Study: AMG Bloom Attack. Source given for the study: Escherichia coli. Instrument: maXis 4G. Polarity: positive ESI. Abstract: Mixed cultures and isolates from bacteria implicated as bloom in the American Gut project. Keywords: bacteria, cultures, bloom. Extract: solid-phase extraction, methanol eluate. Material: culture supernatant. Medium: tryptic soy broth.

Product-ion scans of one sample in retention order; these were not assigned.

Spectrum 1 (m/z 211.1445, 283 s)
211.146 999
149.019 114
86.098 87
183.148 87
98.068 83
193.070 77
195.143 73
138.127 72
178.984 70
97.099 64
99.064 58
154.059 54
200.114 54
125.071 50
186.986 50
110.056 48
169.069 48
111.104 46

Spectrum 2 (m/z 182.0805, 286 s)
182.079 999
138.067 192
167.051 124
123.043 121
180.057 121
159.966 99
118.966 93
159.066 90
156.067 87
112.021 84
147.972 78
154.061 74
105.030 71
159.942 68
118.065 56
135.957 53

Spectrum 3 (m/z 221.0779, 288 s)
221.079 999
161.097 537
149.012 134
200.043 97
177.107 77
141.936 75
190.962 75
198.982 60
137.059 57
105.068 55
91.050 50
197.126 42
162.007 37
109.099 30

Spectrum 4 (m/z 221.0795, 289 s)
221.080 999
161.094 767
184.011 170
175.108 166
162.101 141
197.099 133
156.000 129
166.089 129
175.093 124
200.119 120
197.007 108
217.165 100
98.106 91
186.041 87
202.076 87
203.111 87
149.012 83
131.002 79

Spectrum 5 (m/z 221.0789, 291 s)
221.079 999
175.990 114
196.987 107
184.988 98
194.086 98
167.037 91
204.140 91
193.047 88
149.010 75
118.051 68
191.077 68
198.948 68
178.120 65
136.077 49
167.017 39

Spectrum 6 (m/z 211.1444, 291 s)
211.146 999
86.097 298
154.075 157
183.156 135
185.047 108
182.096 97
193.079 97
112.027 88
186.985 88
199.069 88
198.972 86
158.015 80
138.129 77
184.150 63
152.051 61
189.946 61
136.126 55
155.152 52

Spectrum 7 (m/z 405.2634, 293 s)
405.263 999
349.145 112
256.986 109
186.886 96
186.968 86
274.991 83
149.015 78
403.358 75
377.245 73
267.105 70
132.966 67
370.152 67
184.973 65
202.016 65
291.927 65
357.276 65
381.119 60
400.971 60

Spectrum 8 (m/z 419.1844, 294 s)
419.184 999
297.279 73
357.020 51
221.086 49
400.848 46
395.212 45
258.931 43
208.967 42
399.153 42
130.997 40
259.866 40
417.386 39
80.947 37
289.889 37
321.198 37
167.972 36
217.133 36
326.059 36

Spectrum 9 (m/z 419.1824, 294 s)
419.184 999
321.148 51
203.037 37
353.002 36
201.039 34
297.023 33
230.973 32
377.099 32
361.301 31
309.129 28
298.284 27
152.113 26
297.278 26
215.137 25
134.104 24
305.987 24
375.215 24
386.690 24

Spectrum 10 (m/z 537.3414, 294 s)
537.338 999
507.515 140
455.857 101
396.922 82
526.760 80
80.948 73
149.013 73
217.145 73
225.028 73
535.294 73
405.174 71
196.038 69
265.023 69
213.034 66
498.263 66
278.018 64
304.971 62
329.107 62

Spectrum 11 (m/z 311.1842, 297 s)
311.183 999
123.121 130
309.215 109
302.142 106
242.994 97
83.083 94
205.007 91
259.994 91
244.005 85
307.078 79
277.098 76
121.064 73
309.126 73
86.096 70
120.081 67
166.048 67
91.052 64
147.028 64

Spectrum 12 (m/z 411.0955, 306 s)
411.096 999
299.948 84
212.009 76
389.152 76
346.014 71
391.168 71
248.941 69
117.074 64
284.108 64
102.051 61
204.930 61
314.945 61
112.985 56
216.152 56
268.053 56
267.054 53
91.051 51
253.019 51

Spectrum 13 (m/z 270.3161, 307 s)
270.318 999
127.158 126
156.185 86
121.077 83
183.078 76
188.070 76
105.033 68
137.044 68
193.164 63
195.020 61
209.036 45

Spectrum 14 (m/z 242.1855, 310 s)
242.188 999
225.159 501
84.079 198
141.095 164
86.101 160
114.042 122
192.955 108
200.100 108
200.130 101
167.062 97
85.066 94
99.115 94
197.161 94
225.120 94
181.096 87
189.032 87
231.146 87
129.103 84

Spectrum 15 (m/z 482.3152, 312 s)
283.264 999
482.316 477
284.268 155
402.353 74
403.364 48
354.130 38
227.202 34
387.241 32
449.170 31
82.075 29
166.984 29
244.082 28
383.245 27
405.368 27
82.946 25
198.984 25
303.879 25
385.020 25

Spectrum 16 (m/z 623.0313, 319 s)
623.031 999
245.938 939
246.924 462
243.942 331
540.003 311
455.984 297
232.921 294
477.993 285
227.927 265
244.922 257
248.919 237
285.948 234
391.969 223
393.971 220
351.957 191
287.946 186
265.942 177
309.956 177

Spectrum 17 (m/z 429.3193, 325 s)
429.318 999
261.137 112
311.286 105
266.055 92
133.969 76
243.050 76
311.326 69
210.941 65
183.081 56
355.211 56
167.052 52
306.923 52
312.295 49
313.306 49
324.118 49
216.144 47
269.110 47
281.178 47

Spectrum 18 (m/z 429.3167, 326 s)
429.319 999
311.297 179
86.098 50
193.037 38
390.959 36
236.062 34
413.281 34
165.994 32
199.002 32
217.046 30
371.168 30
383.091 29
230.075 28
250.835 28
312.303 27
118.939 26
249.021 26
319.213 24

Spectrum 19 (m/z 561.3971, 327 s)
561.396 999
396.087 147
360.188 130
343.416 124
229.155 98
171.115 92
236.157 92
328.806 92
230.118 89
312.923 86
340.694 86
342.081 86
408.660 86
227.056 83
264.137 83
106.049 81
131.002 81
84.044 78

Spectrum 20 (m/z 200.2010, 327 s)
200.202 999
106.998 71
107.063 69
181.100 55
146.962 53
125.061 51
128.068 51
130.945 51
141.095 51
135.948 50
154.156 50
116.000 44
135.963 42
140.143 42
133.074 40
156.101 38
163.145 38

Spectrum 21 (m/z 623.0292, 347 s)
623.029 999
619.437 962
620.447 640
246.919 506
245.938 433
540.004 415
393.970 374
331.957 353
477.991 227
413.984 215
621.462 213
212.913 202
243.939 202
244.926 190
229.921 179
558.008 179
475.992 176
247.932 170

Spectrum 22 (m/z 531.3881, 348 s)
531.388 999
229.150 111
127.089 69
434.183 56
462.505 45
399.202 41
135.115 36
376.767 33
397.481 33
432.884 33
256.004 28
266.932 28
279.037 28
380.802 28
394.963 28
424.887 28
249.029 27
376.218 26

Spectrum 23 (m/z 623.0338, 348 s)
619.447 999
540.006 879
623.029 710
245.935 516
289.944 470
620.450 453
248.921 443
212.915 436
477.981 400
243.942 373
331.954 290
621.454 256
329.947 250
246.922 240
455.986 237
285.953 233
393.968 230
433.990 226

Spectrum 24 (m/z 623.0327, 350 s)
623.032 999
540.009 765
247.933 486
619.441 477
477.989 397
558.009 391
212.915 356
393.976 323
415.982 305
245.935 276
287.946 273
455.985 273
228.911 270
269.937 255
267.939 234
268.927 225
246.921 213
182.970 198

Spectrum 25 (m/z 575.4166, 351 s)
575.415 999
526.505 150
527.511 133
573.529 122
361.074 119
526.765 119
435.022 105
183.146 101
251.148 101
86.097 98
200.915 98
527.003 98
166.028 87
326.211 87
565.957 87
116.991 80
214.125 80
326.077 80

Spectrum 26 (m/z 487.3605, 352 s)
487.366 999
272.139 118
361.680 118
485.122 115
385.181 106
188.067 95
299.114 92
349.218 89
340.096 86
364.031 83
411.071 83
485.193 83
434.236 80
84.079 77
269.044 77
244.173 75
401.147 75
485.228 75

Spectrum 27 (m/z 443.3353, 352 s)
443.335 999
230.819 113
131.003 100
289.867 87
356.072 87
385.201 81
301.948 77
264.978 71
311.293 71
357.138 71
254.115 68
312.300 68
324.029 68
294.179 64
324.803 64
138.892 61
272.036 61
203.058 58

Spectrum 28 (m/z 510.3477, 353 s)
311.297 999
510.345 496
312.299 243
430.390 112
244.086 61
379.123 34
397.147 30
313.304 28
387.043 28
431.391 27
81.069 26
85.100 23
158.907 22
396.909 22

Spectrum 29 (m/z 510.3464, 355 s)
311.296 999
510.347 736
312.295 243
244.084 85
430.389 71
245.118 26
313.300 24
318.080 22
229.151 21
422.431 21

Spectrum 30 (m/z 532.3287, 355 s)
532.324 999
311.296 577
229.156 268
102.090 179
468.033 148
120.078 120
99.116 102
181.094 102
151.991 99
241.021 99
221.006 96
277.104 96
235.091 92
336.880 92
351.896 92
228.124 86
312.913 86
311.338 83

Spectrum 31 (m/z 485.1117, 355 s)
485.114 999
301.058 43
225.069 41
215.139 29
280.969 24
373.070 23
415.197 23
149.003 21
358.402 21
465.086 21
223.061 20
320.935 18
177.008 17
269.937 16
299.053 16
449.306 16
167.025 15
184.131 15

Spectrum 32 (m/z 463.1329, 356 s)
223.063 999
299.065 941
225.042 715
226.046 409
224.066 348
297.078 300
355.070 230
301.063 198
300.060 166
191.003 153
227.030 153
366.931 147
243.056 144
149.058 137
167.054 137
160.033 134
228.050 131
300.085 131

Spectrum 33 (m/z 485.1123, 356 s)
485.114 999
110.068 39
319.670 38
225.057 37
227.053 37
224.058 31
418.078 31
285.043 29
306.194 29
410.065 29
453.195 29
392.191 28
156.079 27
219.112 27
350.042 27
444.797 26
229.030 25
274.058 25

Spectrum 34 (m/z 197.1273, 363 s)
197.127 999
169.133 352
123.046 132
139.038 88
95.084 80
153.970 72
98.063 69
174.967 69
125.115 66
133.970 66
149.009 63
154.068 61
125.060 55
84.079 52
115.956 50
120.082 50
98.051 44
74.930 41

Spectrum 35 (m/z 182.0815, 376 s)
182.083 999
164.067 153
144.991 128
117.946 121
158.997 110
140.062 103
122.988 96
141.937 82
121.007 78
154.079 75
139.989 68
168.075 68
122.062 64

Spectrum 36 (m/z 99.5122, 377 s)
97.009 999
88.004 204
98.006 156
89.001 108

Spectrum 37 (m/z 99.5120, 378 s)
97.009 999
88.005 256
79.022 151
97.030 147
96.009 122

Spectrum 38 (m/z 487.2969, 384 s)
431.231 999
263.045 928
375.169 737
319.114 710
376.177 613
432.239 431
195.100 204
459.731 173
85.047 155
183.079 155
104.042 146
239.117 142
165.072 133
152.986 129
372.371 129
107.081 120
281.059 115
187.018 107

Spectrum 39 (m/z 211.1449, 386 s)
211.146 999
86.096 196
194.121 161
154.074 98
192.988 98
167.018 92
171.007 92
193.079 82
183.151 76
169.069 73
115.051 57
162.966 47

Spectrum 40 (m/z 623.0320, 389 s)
540.010 999
245.936 601
623.034 589
247.934 552
243.943 459
413.977 434
351.962 406
477.992 406
212.919 374
287.935 313
476.000 304
331.949 292
246.914 235
274.932 207
125.994 203
225.937 203
285.947 203
210.912 199

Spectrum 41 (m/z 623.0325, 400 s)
623.035 999
245.937 592
558.014 370
540.015 349
331.951 329
247.934 284
246.918 281
393.969 277
287.945 253
475.983 246
351.968 236
413.978 212
269.939 209
291.944 205
212.912 198
288.930 198
289.931 195
477.985 178

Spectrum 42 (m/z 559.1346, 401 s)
559.129 999
223.067 98
226.043 93
227.042 88
225.048 73
301.070 71
299.060 61
373.093 52
357.070 51
268.994 46
360.192 45
300.045 41
151.127 40
285.997 40
478.971 40
546.513 38
430.084 34
468.514 34

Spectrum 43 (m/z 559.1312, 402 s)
559.130 999
373.105 62
357.069 47
374.096 43
223.067 36
227.043 36
301.065 30
302.216 30
268.984 26
355.067 26
311.304 25
360.189 25
257.129 24
556.607 23
221.103 21
368.201 21
299.066 21
217.101 20

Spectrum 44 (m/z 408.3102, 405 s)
250.177 999
81.018 752
236.162 406
164.104 247
206.150 224
222.181 224
266.168 219
207.167 168
308.888 149
179.125 145
248.160 145
295.155 145
253.168 140
244.137 135
398.308 131
82.944 117
94.029 117
96.004 117

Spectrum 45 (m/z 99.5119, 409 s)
97.010 999
88.000 85
88.024 67

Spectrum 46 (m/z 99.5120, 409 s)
97.010 999
97.029 589
88.002 449
98.006 320
88.018 230
87.001 152

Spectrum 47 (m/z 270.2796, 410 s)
270.279 999
248.044 153
150.065 139
82.946 93
166.978 93
129.094 86
181.080 73
190.029 70
237.074 70
238.917 70
183.081 63
213.028 60
266.863 60
186.938 53
80.947 50
186.889 37

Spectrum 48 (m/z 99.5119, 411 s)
97.009 999
88.005 194
87.967 67

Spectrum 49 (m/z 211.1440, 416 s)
211.145 999
154.072 174
130.078 146
86.093 116
169.077 97
152.107 88
142.126 82
114.085 73
109.103 70
113.018 70
183.148 61
168.076 58
205.934 58
137.098 55

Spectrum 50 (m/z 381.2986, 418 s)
381.296 999
378.794 66
236.136 63
307.096 61
338.341 61
109.105 58
194.929 58
226.150 56
119.051 54
131.025 54
142.126 54
288.113 54
343.800 51
222.123 46
215.141 44
236.880 44
245.877 44
313.262 44

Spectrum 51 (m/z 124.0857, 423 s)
124.088 999
83.067 138
80.062 77
78.031 71
79.055 68

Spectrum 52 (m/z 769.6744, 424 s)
769.674 999
229.002 405
197.010 381
213.008 375
198.992 266
194.995 198
214.984 184
247.012 163
196.976 132
231.015 85
178.999 84
165.985 70
211.991 69
229.995 68
180.978 65
217.000 65
248.007 58
210.986 55

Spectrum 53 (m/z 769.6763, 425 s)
769.677 999
229.002 380
213.008 376
197.013 288
214.987 221
179.002 195
198.992 162
247.010 150
194.996 130
232.999 123
231.018 115
196.968 102
215.986 101
217.001 97
198.009 80
211.001 70
180.986 58
214.007 57

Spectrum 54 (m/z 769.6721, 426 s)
769.676 999
197.012 235
229.001 197
213.009 169
198.990 150
194.995 140
164.987 107
196.976 103
214.008 90
210.990 79
198.010 72
247.017 64
229.998 63
179.005 56
180.981 55
232.997 50
216.999 49
281.100 43

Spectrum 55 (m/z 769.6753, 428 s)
769.677 999
213.009 555
229.003 498
197.011 408
214.987 386
247.011 361
194.997 246
178.999 215
210.989 204
196.976 194
232.997 168
198.984 166
231.004 102
230.001 100
200.993 85
217.002 82
198.012 78
181.001 69

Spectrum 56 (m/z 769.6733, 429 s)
769.675 999
197.011 457
229.001 382
213.006 331
194.993 264
198.991 245
247.011 207
230.000 185
214.988 165
179.003 163
231.003 126
217.001 113
214.003 112
233.001 93
196.974 79
210.988 75
199.995 72
216.982 72

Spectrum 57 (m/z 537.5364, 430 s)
282.282 999
537.531 714
299.306 558
281.294 479
283.283 235
300.308 114
303.806 81
314.881 81
178.972 78
242.862 78
528.162 76
149.947 74
221.071 71
327.318 69
180.871 66
240.976 66
247.937 64
343.088 64

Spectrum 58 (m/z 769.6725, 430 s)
769.673 999
197.010 305
213.005 237
229.003 197
214.987 156
198.988 152
210.991 139
180.983 131
179.002 112
232.995 110
247.010 110
196.976 90
194.994 74
214.000 67
217.000 50
230.004 48
183.996 42
211.992 38

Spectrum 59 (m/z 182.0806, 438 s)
182.079 999
140.072 225
164.073 225
138.075 158
158.972 139
146.939 120
116.948 115
123.037 115
155.113 115
115.967 110
164.058 105
161.968 100
133.070 91
128.984 76
157.932 57
149.048 53

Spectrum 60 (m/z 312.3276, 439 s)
312.328 999
310.313 63
270.278 47
170.137 38
88.070 36
139.118 35
220.018 35
225.089 32
93.027 31
108.050 31
130.997 28
231.171 26
280.015 26
153.958 18
310.199 18
